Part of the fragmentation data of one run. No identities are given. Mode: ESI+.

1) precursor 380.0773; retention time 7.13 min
145.0688 11
191.0558 14
199.1189 13
210.9972 12
216.0034 17
229.0514 11
229.0836 11
239.1516 18
241.1240 11
251.1433 12
257.0525 11
264.1413 13
266.0685 11
313.1454 100
314.1452 16
315.0748 11
325.1683 12
337.0675 12
349.1165 14
364.1172 12
371.0990 11
380.0783 40

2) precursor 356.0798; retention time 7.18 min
128.0452 11
188.0777 9
203.0734 7
208.7778 7
213.0534 8
224.1564 9
232.0855 8
237.0754 11
253.0567 11
261.0987 8
268.0640 8
279.1580 8
296.0565 57
298.0547 9
309.0619 10
324.0556 7
324.0798 7
325.0572 8
331.0554 12
339.1110 38
354.1310 100
356.0845 23

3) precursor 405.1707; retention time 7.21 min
95.0864 6
123.1131 6
133.0659 6
177.0597 6
189.0523 6
202.0726 6
206.0601 7
211.0270 6
216.0108 10
219.0653 58
231.0672 11
245.0804 21
267.0296 7
270.0785 7
273.1116 16
278.1298 6
335.1206 8
351.1181 11
373.1255 8
403.1427 17
403.1937 16
405.1727 100

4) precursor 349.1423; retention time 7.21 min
89.0601 15
121.0270 7
151.1563 8
163.0583 8
181.1609 7
185.1320 7
189.0545 7
195.1211 7
198.1117 9
219.0737 8
220.1184 8
229.0853 7
230.0862 8
240.2359 9
260.0538 7
285.0461 7
288.2732 8
298.7185 8
311.0835 10
329.1434 8
347.2205 15
349.1443 100

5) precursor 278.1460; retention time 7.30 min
81.0676 5
83.0854 4
93.0707 7
112.9923 5
118.0275 4
126.0290 5
131.0013 57
147.0312 19
149.0120 26
152.9886 4
156.0355 89
158.9967 5
165.0424 6
167.0227 7
177.0037 9
191.0230 6
217.0396 7
223.0881 3
227.0292 4
236.0796 3
266.0642 6
278.1458 100

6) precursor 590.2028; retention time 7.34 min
125.0568 5
150.0542 4
167.0716 6
229.0844 5
243.1707 8
265.0813 4
268.0601 7
280.0596 4
281.0667 5
294.0770 13
295.0818 4
307.1130 4
308.0930 4
310.1122 11
324.1225 58
325.1261 10
338.1034 11
339.1035 5
345.2397 11
349.1408 12
544.1693 8
590.2023 100

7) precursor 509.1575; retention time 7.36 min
177.0231 5
195.0042 18
251.0661 23
252.0781 11
252.1293 5
259.0976 4
265.0870 21
267.0989 7
269.0733 10
281.0789 100
282.0810 16
299.0948 19
303.1232 7
313.2718 16
337.0753 4
366.1344 4
453.1995 4
506.2483 5
507.1902 5
507.2363 9
507.2726 23
507.3672 6

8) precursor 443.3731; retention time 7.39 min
93.0962 5
98.0923 5
99.0104 26
109.1308 5
121.1346 8
123.1126 7
149.1702 5
155.0519 57
160.1190 5
161.1771 6
183.0896 100
184.0946 6
187.1988 5
246.1537 6
251.1305 5
261.2891 18
286.0697 5
349.2860 5
439.6843 6
441.3262 6
441.4384 6
443.3759 15

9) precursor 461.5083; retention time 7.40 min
79.0963 13
81.1129 43
82.1165 6
91.1019 7
93.1186 14
97.1144 8
99.0356 38
105.1232 17
107.1417 26
119.1472 13
127.0816 46
131.1554 14
133.1710 12
145.1796 9
147.1933 8
155.0896 24
159.2004 11
163.1947 6
173.2207 7
183.1382 100
201.1582 43
443.4939 7

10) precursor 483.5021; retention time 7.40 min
79.0954 1
81.1119 4
93.1183 3
107.1424 2
121.1637 3
125.1599 1
131.1539 1
145.1774 2
149.0758 32
151.0804 1
165.0476 1
167.0976 3
173.2153 1
223.1494 2
229.1680 1
229.2090 1
236.2685 2
252.2104 2
259.2331 4
315.3336 1
357.4262 4
483.5021 100

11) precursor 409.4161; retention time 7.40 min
95.1021 3
159.1286 3
165.1047 100
166.1066 5
167.1237 3
173.1839 5
183.1297 9
189.2254 3
195.1797 3
195.2002 4
213.2061 3
221.1964 5
239.2940 3
279.2101 18
341.3215 4
352.8547 3
353.3231 37
354.3229 11
405.3348 3
407.3994 24
407.4557 3
409.4148 31

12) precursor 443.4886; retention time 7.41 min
91.1036 6
93.1151 6
99.0366 23
120.1205 6
146.0217 7
155.0932 62
159.1999 6
173.2238 11
177.1841 9
177.2161 6
183.1393 100
183.2177 7
184.1570 7
233.2059 6
236.1941 7
259.3111 7
278.7912 6
279.2700 6
400.2921 6
417.2357 7
441.3326 8
441.4356 7

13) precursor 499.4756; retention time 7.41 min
137.0017 12
155.0208 7
165.0486 26
183.0688 18
201.0892 23
229.2091 6
236.2735 100
237.2713 9
251.2010 6
259.2285 16
317.3493 32
318.3604 8
335.3660 39
386.3914 9
394.3322 7
425.4068 7
441.4596 6
471.4318 20
481.4609 10
497.4824 6
497.5403 8
499.4780 84

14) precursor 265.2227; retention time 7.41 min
81.1121 32
85.0050 12
91.1005 11
95.1328 11
97.0753 9
154.1972 9
157.1058 15
165.1792 7
177.1489 19
209.2217 12
218.1906 10
219.2674 9
220.2614 13
234.1185 11
263.1577 6
265.2256 100

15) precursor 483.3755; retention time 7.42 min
79.0751 2
81.0901 3
82.0957 2
91.0794 1
93.0937 3
95.1090 3
96.1151 2
105.0957 1
121.1327 6
135.1527 1
149.0365 33
150.0387 2
167.0527 3
243.1649 2
251.1329 2
252.1341 2
259.1697 3
335.2770 2
335.3484 14
357.3323 2
481.3745 2
483.3753 100

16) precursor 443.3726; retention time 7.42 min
82.9630 12
83.1107 11
99.0073 18
116.1012 12
121.1336 11
141.1212 11
155.0520 32
160.0269 12
161.1711 12
181.1278 14
183.0883 100
185.0917 14
233.2955 20
253.1598 16
262.2925 14
323.1684 11
329.1312 12
353.3311 13
371.2008 11
441.2321 11
441.4222 23
443.3713 22

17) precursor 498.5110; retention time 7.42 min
136.9663 1
144.1416 2
162.1558 1
165.0062 2
183.0213 2
201.0354 2
218.1935 1
236.2110 45
237.2173 8
259.1655 2
263.3112 2
267.1709 2
268.1750 1
317.2609 7
335.2764 3
337.3629 2
471.3034 3
480.4946 6
481.4988 2
482.5009 3
495.4663 1
498.5104 100

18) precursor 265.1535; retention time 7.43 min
81.0935 63
83.1066 14
85.0867 12
95.1077 25
97.1273 12
123.1510 18
134.0964 11
135.1574 13
137.0948 10
146.0744 10
149.1658 12
192.9137 14
213.1096 12
217.2560 18
218.1200 13
222.1453 14
230.1613 20
244.0952 12
245.2943 29
246.2930 19
263.3063 79
265.1544 100

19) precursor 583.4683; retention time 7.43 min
95.1108 10
111.1447 9
121.1330 22
135.1521 23
149.1678 14
171.1799 8
247.3053 18
265.3239 99
266.3269 32
284.3416 11
285.1131 11
327.0001 9
327.2474 26
335.3447 9
339.3792 50
340.3811 24
357.3964 100
358.3931 13
565.4495 10
566.4426 10
581.4694 8
581.5157 26

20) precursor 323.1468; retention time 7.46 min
85.0296 4
179.0622 7
181.1198 4
219.1738 4
230.0899 4
249.0761 6
256.0693 4
268.0572 7
271.0938 6
281.0417 4
281.0805 36
282.0190 5
282.0887 21
289.0996 4
290.0749 4
294.0815 13
297.1136 4
299.0875 12
313.0671 5
321.1379 6
321.2478 11
323.1469 100

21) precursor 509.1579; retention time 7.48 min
153.1261 7
169.0622 14
172.9508 8
231.0622 8
249.0723 9
251.0647 66
252.0707 10
255.2324 16
265.0854 31
269.0830 11
271.0741 12
281.0800 100
282.0834 24
299.0930 20
300.0962 9
390.1157 9
465.3379 14
489.2252 12
506.2328 10
507.2364 16
507.3064 11
507.3517 9

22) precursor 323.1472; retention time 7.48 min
182.0733 9
213.0597 10
227.0711 9
229.0788 9
235.0847 7
239.0692 10
241.0469 8
246.0692 6
255.0653 14
265.0860 7
268.0597 10
275.0245 6
279.1078 8
281.0824 62
282.0841 20
285.1077 7
294.0760 15
295.0768 9
297.1165 16
299.0846 21
321.2453 9
323.1467 100

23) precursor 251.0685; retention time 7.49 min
95.0841 7
96.0900 9
98.0250 7
133.1129 10
155.9733 6
164.9628 15
172.9526 8
175.0804 7
182.9723 24
187.1554 6
191.0253 7
192.9566 13
200.9848 16
204.0661 8
218.9938 13
227.0924 9
236.0653 10
240.0830 13
241.0528 7
242.1483 13
249.0754 12
251.0699 100

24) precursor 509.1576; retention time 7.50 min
135.1158 10
219.0596 9
231.0650 9
232.0639 10
251.0671 54
255.2307 13
265.0884 29
269.0728 10
269.2086 8
280.1300 8
281.0788 100
282.0815 12
285.1144 10
299.0927 18
303.1245 11
312.2935 16
454.2035 8
489.2269 13
490.2290 8
506.2286 10
506.3574 8
507.2765 18

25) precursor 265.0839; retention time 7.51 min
117.0335 8
120.0791 11
131.0540 12
137.0540 11
145.0259 9
149.1337 8
151.0086 11
154.0016 20
159.0340 8
164.9635 9
169.0498 9
177.0461 18
183.1052 13
183.8307 9
192.0718 10
196.0433 12
200.0573 24
207.0065 14
208.0005 11
248.9682 9
252.0666 15
265.0852 100

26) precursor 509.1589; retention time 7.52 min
117.0552 6
187.0908 6
189.1731 6
194.9993 7
251.0686 46
255.2313 10
265.0851 27
267.1027 7
269.0394 5
269.0795 9
281.0816 100
282.0869 27
285.1196 6
299.0905 19
303.1255 11
312.2544 5
312.2903 19
347.0565 6
371.0622 6
392.0807 5
473.2234 7
507.2673 52

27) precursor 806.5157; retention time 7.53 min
203.1776 1
292.1958 1
348.1972 1
405.2766 1
482.3296 1
483.2482 1
518.3717 1
552.3477 2
553.3358 2
594.4008 1
595.3998 2
622.3989 1
644.4096 2
665.4331 3
666.4357 2
672.4056 1
673.4205 1
778.5164 6
779.5331 3
795.7534 1
798.4703 1
806.5168 100

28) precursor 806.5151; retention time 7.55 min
97.1067 6
177.0487 5
197.0818 5
229.0845 8
235.0649 6
298.8571 5
326.1618 7
337.1024 5
364.0804 5
407.2153 5
410.1400 5
413.1452 7
419.1334 5
446.1739 5
537.3595 5
553.3619 6
554.2312 5
582.7177 6
585.1240 5
634.4288 5
803.4431 6
806.5140 100

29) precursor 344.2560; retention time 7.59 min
81.0322 69
105.0302 10
121.1031 12
122.1018 13
125.0560 50
143.0679 14
147.1206 11
157.0092 11
165.1084 11
176.0228 14
177.1613 13
200.0699 14
216.9568 11
228.8661 13
229.0466 10
231.0951 13
243.1746 41
309.2848 11
310.2605 12
333.1006 19
342.1411 15
344.2538 100

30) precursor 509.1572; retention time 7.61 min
85.1030 4
209.1894 4
239.2348 5
251.0683 34
252.0705 7
265.0855 23
265.2574 5
269.0782 10
281.0807 59
282.0807 16
299.0904 7
313.2748 22
314.2738 5
327.2977 5
331.2862 7
339.2917 100
340.2959 13
341.2919 6
401.1147 7
489.3087 4
507.2719 5
507.3181 4

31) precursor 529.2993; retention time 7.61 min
81.0680 17
95.0835 9
107.0790 11
123.0450 9
163.1493 8
173.0995 15
189.0521 9
195.0028 68
229.0850 13
229.1587 10
259.1052 12
261.0823 9
284.9348 11
288.9221 9
339.2878 26
340.3028 10
360.1400 9
393.3148 20
447.0484 11
485.9834 9
527.3216 25
529.3041 100

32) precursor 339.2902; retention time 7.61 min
95.0832 16
97.0993 16
131.0816 15
162.1335 15
162.9224 14
178.0592 17
193.0685 14
251.1992 13
256.0646 19
257.0710 15
265.2531 17
285.0810 14
303.1109 19
310.0701 16
310.1099 29
317.1749 37
318.0435 14
322.1064 14
337.1049 35
337.1732 25
337.2737 19
339.2890 100

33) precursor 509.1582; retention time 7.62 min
85.0999 11
123.1161 7
234.1143 6
239.2373 8
251.0686 39
252.0745 12
265.0853 18
269.0773 15
281.0801 73
282.0802 14
285.1119 7
299.0913 13
300.0951 6
303.1237 9
313.1028 7
313.2768 11
331.2868 11
339.2882 100
340.2973 13
342.6506 6
489.2374 7
507.3036 12

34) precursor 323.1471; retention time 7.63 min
109.0992 7
154.0317 5
155.0872 11
169.0649 8
183.0813 9
210.0665 6
213.0537 15
219.0789 7
229.0892 9
239.0700 8
241.0482 19
243.0972 6
255.0664 14
281.0797 33
294.0752 23
299.0891 20
300.0917 10
311.0233 7
319.1588 6
321.2001 8
321.2381 6
323.1481 100

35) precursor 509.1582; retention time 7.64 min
85.0663 7
157.0829 7
189.0219 11
231.0666 26
251.0667 64
252.0790 15
265.0811 23
267.1028 10
269.0791 17
270.0900 12
281.0806 100
299.0904 18
313.2776 10
331.2800 8
339.2915 88
340.2986 25
355.0751 8
417.1802 11
435.1816 10
454.1864 9
488.2209 10
506.2990 9

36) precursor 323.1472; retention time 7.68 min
135.1166 5
153.0698 5
155.0871 14
162.0527 5
183.0810 4
187.0381 6
210.0698 6
239.0742 7
239.0967 5
241.0544 9
255.0636 9
277.1383 4
281.0770 47
282.0838 8
285.1085 7
290.0791 5
294.0770 7
297.1054 14
299.0920 19
321.1959 6
321.2357 13
323.1449 100

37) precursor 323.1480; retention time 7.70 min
115.0553 6
155.0826 5
157.0644 6
171.0847 5
177.0630 6
199.0843 5
220.0888 6
222.0759 6
229.0885 6
253.0824 8
271.0999 7
277.7310 7
281.0805 61
282.0818 10
285.1114 7
290.0832 11
291.0837 9
294.0724 16
294.1798 6
299.0811 8
321.2075 8
323.1462 100

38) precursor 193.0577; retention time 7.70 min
118.9134 20
120.0807 18
135.0450 100
137.0583 27
142.0396 16
143.0247 16
147.0415 14
148.0228 16
151.9446 15
151.9962 23
152.0310 70
156.0124 16
161.0350 63
164.1060 15
167.0662 20
170.0426 80
170.9623 18
178.0595 24
179.0444 46
184.0555 18
187.0561 15
193.0562 77

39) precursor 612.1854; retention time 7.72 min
142.0158 7
158.0855 7
159.0327 7
165.0745 8
207.1101 7
211.0651 8
211.1112 7
217.0502 9
221.1485 11
245.0859 6
253.0732 6
258.0810 15
264.0562 8
327.0870 6
350.1473 7
352.0660 7
465.1237 7
467.3207 7
493.2262 9
530.6104 8
610.1822 7
612.1839 100

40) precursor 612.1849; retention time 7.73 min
151.0421 8
153.0218 7
189.0610 6
261.1271 8
279.0447 6
282.0871 7
308.0979 10
312.1039 9
350.1458 18
355.2219 7
361.0529 7
385.1176 7
385.1803 8
454.5392 8
505.2424 7
549.1550 8
582.1435 7
609.1877 11
609.2371 11
609.2692 11
610.2830 8
612.1895 100

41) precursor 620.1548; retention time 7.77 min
156.0369 12
160.1315 11
194.1028 10
243.0912 12
259.0963 15
267.0320 10
295.1230 11
330.1134 12
349.1452 13
361.1907 14
363.1838 13
389.1279 11
401.1075 25
440.0704 15
444.9368 11
472.0978 42
473.1021 17
487.2112 11
500.0970 19
592.1602 19
593.1674 30
620.1580 100

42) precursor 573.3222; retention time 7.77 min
81.0305 24
121.0982 13
125.0592 20
147.1172 17
219.1756 16
243.1699 27
244.1748 18
259.0992 10
289.0471 11
293.0135 10
311.0649 13
323.0383 12
327.1581 14
345.0826 13
345.2401 100
346.2411 27
349.1364 70
350.1416 19
361.0608 11
494.2662 10
515.3150 17
571.2050 10

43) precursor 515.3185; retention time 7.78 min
140.0742 8
151.1120 5
171.1260 5
177.0425 6
193.0180 5
193.0826 5
195.0978 9
205.0885 6
229.0904 5
244.0748 7
259.0953 30
261.0967 4
274.0655 5
275.0947 5
284.0939 5
313.1741 7
328.0350 5
340.2991 9
341.2834 7
443.3172 5
477.2807 5
515.3228 100

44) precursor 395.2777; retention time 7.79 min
146.1025 6
171.0815 5
179.0687 6
197.0825 7
223.1600 5
276.1429 7
284.1018 5
295.1651 7
300.0179 5
313.0594 8
331.0554 6
339.1786 5
347.1559 6
349.0737 13
363.1036 7
376.0960 6
377.1277 6
386.1112 8
391.0833 5
393.1494 5
393.2212 11
395.2798 100

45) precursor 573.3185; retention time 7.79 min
81.0297 19
125.0572 14
144.0718 5
159.0039 6
183.0809 6
229.0912 11
231.0840 5
243.1736 34
269.0769 6
269.2097 5
327.1615 6
329.0313 5
341.0657 6
343.2247 8
345.2394 100
346.2455 13
349.1413 50
350.1487 7
350.2097 6
379.0666 7
531.2722 7
561.1147 6

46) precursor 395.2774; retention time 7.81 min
99.0410 11
119.0926 11
132.9869 10
133.1002 12
150.0403 10
152.0302 11
163.0747 11
189.0571 12
251.0764 15
270.0820 15
272.0675 33
281.0774 13
282.9959 13
331.0553 19
334.2033 16
349.0499 14
362.2224 10
369.1069 11
383.1085 11
386.1070 25
393.2476 12
395.2748 100

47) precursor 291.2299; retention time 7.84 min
111.0284 6
159.0454 9
175.0395 9
181.0460 9
184.0327 7
184.9511 9
197.0756 6
215.0358 7
229.0874 11
230.0890 12
233.1098 8
243.0836 8
251.0366 8
251.0688 100
252.1936 9
257.0459 11
258.0263 7
266.0718 18
269.0792 22
275.0791 7
281.0726 7
291.2313 77

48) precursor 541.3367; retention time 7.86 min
95.0853 1
133.1015 1
178.0551 2
228.0784 1
244.0608 3
272.0521 4
281.0795 27
282.0816 4
282.2271 2
299.0888 4
315.2270 1
331.0544 5
332.0564 2
388.7314 1
484.1852 2
493.3298 1
498.4954 2
504.3342 1
507.4916 2
538.8214 2
539.3024 2
541.3347 100

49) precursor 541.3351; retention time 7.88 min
113.1010 1
164.9643 1
190.0749 1
201.1320 1
203.0513 2
252.1774 1
272.0594 2
281.0803 21
282.0817 4
283.0911 1
299.0951 2
300.0911 2
322.1154 1
323.0586 1
376.0948 1
381.0686 1
395.6524 1
508.1435 1
538.3219 3
539.2866 1
539.3331 2
541.3364 100

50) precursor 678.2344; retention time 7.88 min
137.0577 11
201.0547 12
203.0369 25
218.0574 11
219.0639 26
221.0675 11
229.0795 9
244.0562 15
265.0709 11
272.0582 23
273.0629 36
292.0930 14
310.1098 28
324.1011 12
326.1196 10
338.1036 47
349.1414 29
349.1946 10
391.1426 13
406.1722 22
676.2075 33
678.2333 100

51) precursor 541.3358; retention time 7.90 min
171.0301 9
200.0400 6
222.0734 7
244.0650 9
252.1761 7
253.0802 6
259.0739 7
272.0603 8
281.0806 95
282.0821 16
299.0976 14
301.0895 7
319.1934 11
327.1550 6
337.2043 7
394.1250 7
501.2354 18
538.3472 7
539.2589 9
539.2943 9
539.3445 7
541.3381 100

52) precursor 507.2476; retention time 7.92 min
123.0422 3
124.9374 15
170.9791 28
180.9596 3
217.1611 2
227.0072 9
231.0658 3
245.0196 9
251.0715 13
252.0680 4
259.1068 3
265.0856 4
269.0800 3
281.0825 20
325.2209 3
377.0905 3
435.1887 3
461.1984 3
479.2180 3
504.3026 3
505.3538 3
507.2468 100

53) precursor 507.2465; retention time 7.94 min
124.9377 9
164.9621 5
170.9794 22
198.9706 6
227.0034 5
235.0003 4
245.0194 8
249.0795 3
251.0661 20
265.0857 8
266.0931 4
281.0829 45
282.0782 10
299.0829 5
303.2823 3
325.2100 12
326.1495 3
345.2418 4
461.2073 17
462.2260 4
505.2984 4
507.2444 100

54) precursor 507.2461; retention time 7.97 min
124.9364 10
161.1024 3
170.9808 33
207.0578 3
243.2014 3
245.0176 5
251.0686 21
263.0279 5
265.0874 6
269.0768 6
281.0797 31
299.0934 5
325.2161 4
365.1941 3
401.1237 3
435.1882 3
461.2060 10
465.3332 5
504.2325 4
505.2170 4
505.2870 4
507.2461 100

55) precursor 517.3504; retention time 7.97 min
124.0429 4
141.9840 4
163.0204 4
224.9854 5
229.0907 5
231.0999 4
259.0995 13
274.0675 4
288.0853 4
294.0126 4
301.1709 4
335.1696 6
337.1769 5
374.1548 8
393.1887 4
400.7271 4
475.3148 9
477.2000 5
497.3225 4
515.3367 10
515.3823 5
517.3489 100

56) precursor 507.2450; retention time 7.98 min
124.9380 9
170.9790 26
227.0011 3
231.0611 6
245.0156 3
245.2262 3
251.0684 13
252.0713 5
259.0941 6
263.0275 5
265.0855 9
269.0787 3
281.0775 25
282.0812 6
299.0895 6
325.1261 3
461.2054 14
462.2032 4
465.3352 5
491.2491 4
505.2157 4
507.2463 100

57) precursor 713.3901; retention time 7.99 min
121.0993 18
183.0404 16
201.0472 15
220.9887 28
229.0860 65
237.1132 15
257.0092 15
265.0708 13
272.0724 13
297.1243 12
319.1992 22
337.2057 28
337.2747 100
338.2763 34
362.1770 14
406.1797 14
473.1982 23
475.3170 13
501.2296 55
502.2369 15
711.3515 31
711.4036 15

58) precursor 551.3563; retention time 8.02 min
107.0857 3
113.0952 3
135.1149 3
157.1031 3
182.9722 6
235.0878 3
243.1528 4
246.2344 4
260.0891 3
281.0828 5
287.1094 3
337.2091 3
337.2748 7
338.2131 3
347.2257 4
353.1954 3
435.2308 3
437.2157 5
502.2282 7
548.3311 4
549.3777 5
551.3575 100

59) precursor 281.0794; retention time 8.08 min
97.1009 15
127.1454 11
155.1279 12
155.9090 14
157.1174 15
161.1263 12
167.1410 10
170.9153 12
180.9128 12
184.1035 17
201.9474 18
208.0185 13
212.9964 11
225.1152 14
241.1105 16
251.1168 13
258.0776 11
262.2289 16
263.0977 13
264.2353 15
273.0974 12
281.0817 100

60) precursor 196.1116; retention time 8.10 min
79.0520 9
93.0717 12
128.0600 10
133.0428 12
142.0469 14
143.0289 16
146.0322 13
147.0362 11
152.0314 80
157.0654 18
161.0358 100
162.0392 14
169.0680 14
170.0390 66
177.0368 10
177.1284 10
179.0491 45
182.0516 22
182.1869 14
185.0524 12
191.0585 14
193.0525 29

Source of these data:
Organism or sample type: Citrus sinensis
MS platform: maXis 4G
Preparation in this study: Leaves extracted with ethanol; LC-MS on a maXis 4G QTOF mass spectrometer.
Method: maXis 4G LC-MS
Material: leaf
Extract: ethanol
Data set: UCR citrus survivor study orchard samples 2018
